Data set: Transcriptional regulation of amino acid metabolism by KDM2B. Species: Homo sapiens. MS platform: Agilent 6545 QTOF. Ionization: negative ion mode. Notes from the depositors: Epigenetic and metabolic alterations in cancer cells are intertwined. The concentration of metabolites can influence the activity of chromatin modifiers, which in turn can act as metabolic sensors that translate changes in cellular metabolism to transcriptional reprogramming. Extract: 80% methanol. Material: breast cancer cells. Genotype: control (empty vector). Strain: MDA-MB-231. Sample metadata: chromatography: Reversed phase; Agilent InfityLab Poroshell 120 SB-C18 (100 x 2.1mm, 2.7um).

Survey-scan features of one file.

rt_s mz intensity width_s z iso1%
1104 299.0161 5.8e4 86 - -
1104 365.0237 5.1e4 114 - -
1104 348.0589 4.5e4 13 - -
1105 323.0139 1.4e5 178 - -
1105 533.0060 3.6e4 15 - -
1105 373.0106 1.6e5 174 - -
1105 207.0458 1.2e5 15 - -
1105 381.0185 5.9e4 93 - -
1106 440.9981 5.6e4 99 - -
1107 355.0196 1.2e5 152 - -
1107 252.9947 3.8e4 8 - -
1107 403.0016 3.6e4 6 - -
1108 417.0002 4.5e4 42 - -
1108 385.0109 4.4e4 120 - -
1108 379.0016 4.1e4 28 - -
1108 425.2580 4.6e4 8 - -
1109 223.0195 1.4e5 193 - -
1110 451.0026 4.8e4 18 - -
1110 547.0209 3.9e4 34 - -
1110 226.9943 2.5e5 102 1 7
1110 288.0769 1.1e5 38 - -
1110 170.9863 7.1e4 81 - -
1110 419.0325 5.6e4 6 - -
1110 431.0155 5.4e4 69 - -
1110 413.0247 4.7e4 16 - -
1110 371.0150 4.7e4 11 - -
1110 568.3612 4.4e4 8 1 24
1111 242.9430 8.3e4 50 - -
1111 286.9966 7.6e4 90 - -
1111 160.0266 6.3e4 39 - -
1111 449.0060 5.2e4 26 - -
1111 347.0954 4.3e4 14 - -
1112 418.9963 5.1e4 20 - -
1112 257.0056 4.9e4 88 - -
1112 241.0104 2.3e5 218 - -
1112 92.9942 1.6e5 88 - -
1112 317.0068 8.0e4 103 - -
1112 383.0149 7.1e4 137 - -
1112 224.9989 3.6e4 5 - -
1113 209.0033 2.2e5 135 - -
1114 367.0031 6.6e4 127 - -
1115 194.9876 1.8e5 85 - -
1115 348.0922 5.9e4 10 - -
1115 126.9999 5.3e4 187 - -
1116 291.0658 3.4e5 31 - -
1116 245.0660 3.3e5 41 - -
1116 202.0185 2.9e5 33 - -
1116 244.0693 9.1e4 34 - -
1116 384.9939 4.4e4 15 - -
1117 289.0733 3.3e5 41 - -
1117 176.0217 3.2e5 208 - -
1117 144.0317 1.5e5 35 - -
1117 164.0410 1.0e5 42 - -
1117 110.9744 6.9e4 17 - -
1117 324.0557 5.1e4 15 - -
1117 360.0721 4.8e4 27 - -
1117 118.0351 2.6e5 74 - -
1117 172.0267 1.6e5 31 - -
1119 278.0511 1.6e5 29 - -
1119 139.0000 4.5e4 53 - -
1120 348.0589 7.3e4 30 - -
1120 267.0101 6.6e4 98 1 21
1120 333.0802 1.7e5 34 - -
1120 335.0728 1.4e5 33 - -
1120 201.0220 1.1e5 33 - -
1120 162.0422 9.6e4 37 - -
1120 152.9991 6.9e4 13 - -
1120 347.0527 5.3e4 20 - -
1120 372.0531 4.1e4 20 - -
1121 250.0569 3.6e5 35 - -
1121 334.0760 2.2e5 34 - -
1121 160.9754 1.1e5 28 - -
1121 346.0563 1.1e5 37 - -
1121 116.0022 1.1e5 8 - -
1121 285.0009 8.0e4 48 - -
1121 364.0679 7.6e4 35 - -
1121 308.0797 6.0e4 24 - -
1121 362.0748 3.6e4 31 - -
1122 264.0366 2.8e5 42 - -
1122 295.0604 1.3e5 38 - -
1122 293.0685 1.3e5 26 - -
1122 363.0718 6.9e4 33 - -
1122 344.0640 4.7e4 30 - -
1122 177.0180 3.6e5 290 - -
1122 163.0043 2.3e5 31 - -
1122 149.0229 2.2e5 43 - -
1122 206.0165 2.2e5 39 - -
1122 302.0497 5.2e4 26 - -
1122 107.0138 4.5e4 65 - -
1122 135.0064 4.5e4 15 - -
1122 365.0635 4.1e4 17 - -
1122 174.8278 3.8e4 28 - -
1123 251.0533 2.8e5 37 - -
1123 265.0325 2.4e5 43 - -
1123 165.0374 2.2e5 42 - -
1123 193.0295 2.1e5 35 - -
1123 350.0516 1.3e5 41 - -
1123 146.0300 8.6e4 75 - -
1124 192.0333 2.0e5 34 - -
1124 294.0644 1.9e5 34 - -
1124 207.0459 1.7e5 22 - -
1124 145.0281 1.7e5 22 - -
1124 292.0315 1.0e5 20 - -
1124 248.5813 6.8e4 13 - -
1124 296.6170 4.5e4 18 - -
1124 371.0571 4.0e4 30 - -
1124 230.0537 2.8e5 42 - -
1124 139.9963 1.9e5 111 - -
1124 170.8321 1.6e5 31 - -
1124 142.9895 1.4e5 50 - -
1124 168.8352 1.1e5 31 - -
1124 345.0604 1.0e5 24 - -
1124 185.0060 6.0e4 134 - -
1124 191.9312 4.5e4 26 - -
1125 280.0482 3.4e5 36 - -
1125 318.0677 2.2e5 39 - -
1125 187.0425 1.7e5 37 - -
1125 103.0230 1.4e5 23 - -
1125 349.0554 1.2e5 39 - -
1125 208.0450 5.4e4 26 - -
1125 229.0572 4.0e4 18 - -
1126 157.0147 2.5e5 39 - -
1126 173.0266 2.3e5 26 - -
1126 281.0447 2.1e5 38 - -
1126 172.8288 1.1e5 23 - -
1126 160.9754 1.0e5 25 - -
1126 251.9686 7.9e4 19 2 32
1127 148.0266 1.6e5 42 - -
1127 129.0197 1.0e5 32 - -
1127 252.9672 6.4e4 6 - -
1127 402.0444 5.0e4 34 - -
1127 110.9839 4.8e4 6 - -
1128 259.0492 1.6e5 20 - -
1128 103.9187 5.1e4 27 - -
1128 320.8864 4.4e4 49 - -
1128 400.0522 3.6e4 25 - -
1129 222.0244 1.0e5 13 - -
1129 215.0417 8.1e4 37 - -
1129 416.0605 4.4e4 29 - -
1129 194.0294 9.4e4 31 - -
1129 170.9899 8.8e4 42 - -
1129 357.0411 4.5e4 15 - -
1130 279.0530 1.7e5 36 - -
1130 332.0410 1.4e5 42 - -
1130 358.0377 4.5e4 24 - -
1131 331.0447 1.3e5 39 - -
1131 212.9969 5.0e4 13 - -
1131 415.0643 4.8e4 19 - -
1131 178.0171 3.6e5 35 - -
1131 288.0340 8.3e4 27 - -
1131 141.9932 7.9e4 48 - -
1131 330.0485 6.8e4 31 - -
1131 238.0366 6.0e4 33 - -
1132 351.0479 7.1e4 23 - -
1132 196.9845 5.6e4 45 - -
1132 160.0264 5.1e4 14 - -
1133 303.0556 9.4e4 48 - -
1133 252.9936 6.0e4 26 - -
1134 401.0489 6.0e4 19 - -
1134 191.9313 4.9e4 36 - -
1135 308.0499 4.1e4 10 - -
1135 238.9962 5.9e4 36 - -
1137 287.0382 5.9e4 28 - -
1139 207.0460 1.0e5 3 - -
1139 278.0566 4.2e4 6 - -
1140 102.9472 1.2e5 33 - -
1142 132.8665 1.2e5 40 - -
1142 292.0485 1.1e5 34 - -
1142 134.8636 6.2e4 35 - -
1142 290.4357 4.1e4 9 - -
1143 206.0165 9.9e4 6 - -
1144 291.0521 7.1e4 22 - -
1149 186.9328 4.2e4 55 - -
1151 251.9381 4.8e4 68 - -
1152 205.9315 6.0e4 26 - -
1154 138.9834 6.5e4 55 - -
1156 403.5550 4.8e4 29 2 36
1158 221.9460 1.7e5 66 - -
1158 101.0228 7.8e4 35 - -
1159 164.9261 7.5e4 19 - -
1160 426.0224 1.2e5 42 - -
1162 382.5499 6.8e4 42 2 27
1162 189.9308 4.8e4 6 - -
1165 178.9768 5.2e4 34 - -
1167 248.0412 8.4e4 14 - -
1167 402.9942 5.9e4 54 - -
1167 188.0216 4.5e4 51 - -
1169 188.9809 5.7e4 11 - -
1170 234.0255 7.6e4 41 - -
1170 209.0274 5.6e4 62 - -
1172 190.0179 5.4e4 22 - -
1173 235.0219 7.1e4 34 - -
1176 604.9052 5.0e4 153 - -
1176 442.0176 5.1e4 64 - -
1183 163.0409 1.1e5 93 - -
1184 135.0094 4.6e4 68 - -
1184 567.9149 9.3e4 73 1 23
1184 164.0236 4.2e4 51 - -
1186 505.9879 1.8e5 89 1 14
1187 165.0200 1.6e5 137 - -
